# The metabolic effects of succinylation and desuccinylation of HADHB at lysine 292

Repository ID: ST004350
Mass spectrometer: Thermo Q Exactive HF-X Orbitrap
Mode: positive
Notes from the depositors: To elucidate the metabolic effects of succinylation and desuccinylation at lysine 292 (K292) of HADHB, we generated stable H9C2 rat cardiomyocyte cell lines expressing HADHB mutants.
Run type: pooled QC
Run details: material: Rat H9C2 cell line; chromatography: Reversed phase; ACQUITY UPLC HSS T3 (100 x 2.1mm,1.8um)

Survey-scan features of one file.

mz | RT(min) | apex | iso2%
228.1590 | 5.04 | 7.5e5 | -
80.9484 | 5.04 | 7.3e5 | -
115.9645 | 5.04 | 7.2e5 | -
120.9662 | 5.04 | 7.1e5 | -
262.2368 | 5.06 | 2.6e6 | -
219.1223 | 5.06 | 1.5e6 | -
588.2568 | 5.06 | 1.4e6 | -
901.2161 | 5.06 | 8.6e5 | -
145.0647 | 5.07 | 5.3e6 | -
163.0750 | 5.07 | 3.9e6 | -
229.1439 | 5.07 | 2.0e6 | -
519.1354 | 5.07 | 1.0e6 | -
165.1275 | 5.07 | 7.2e5 | -
167.9933 | 5.08 | 6.1e6 | -
236.1486 | 5.08 | 3.4e6 | -
183.9884 | 5.08 | 2.2e6 | -
359.2367 | 5.08 | 1.7e6 | -
900.9546 | 5.08 | 1.1e6 | -
318.1737 | 5.09 | 1.8e6 | -
141.1273 | 5.09 | 1.0e6 | -
264.2313 | 5.09 | 7.2e5 | -
388.2252 | 5.11 | 6.0e6 | -
269.1567 | 5.11 | 3.6e6 | -
350.1588 | 5.11 | 2.2e6 | -
636.2787 | 5.11 | 1.9e6 | -
347.1641 | 5.11 | 1.4e6 | -
492.2364 | 5.11 | 1.2e6 | -
251.0470 | 5.11 | 8.9e5 | -
94.0456 | 5.12 | 9.2e6 | -
526.2549 | 5.12 | 4.6e6 | -
119.0854 | 5.12 | 2.9e6 | -
209.0801 | 5.12 | 9.8e5 | -
398.2738 | 5.12 | 9.7e5 | -
504.1302 | 5.12 | 9.6e5 | -
233.1750 | 5.12 | 8.4e5 | -
181.0279 | 5.13 | 8.2e6 | -
198.0868 | 5.13 | 7.9e5 | -
352.1223 | 5.13 | 7.7e5 | -
221.1539 | 5.14 | 9.8e6 | -
139.0176 | 5.14 | 6.0e6 | -
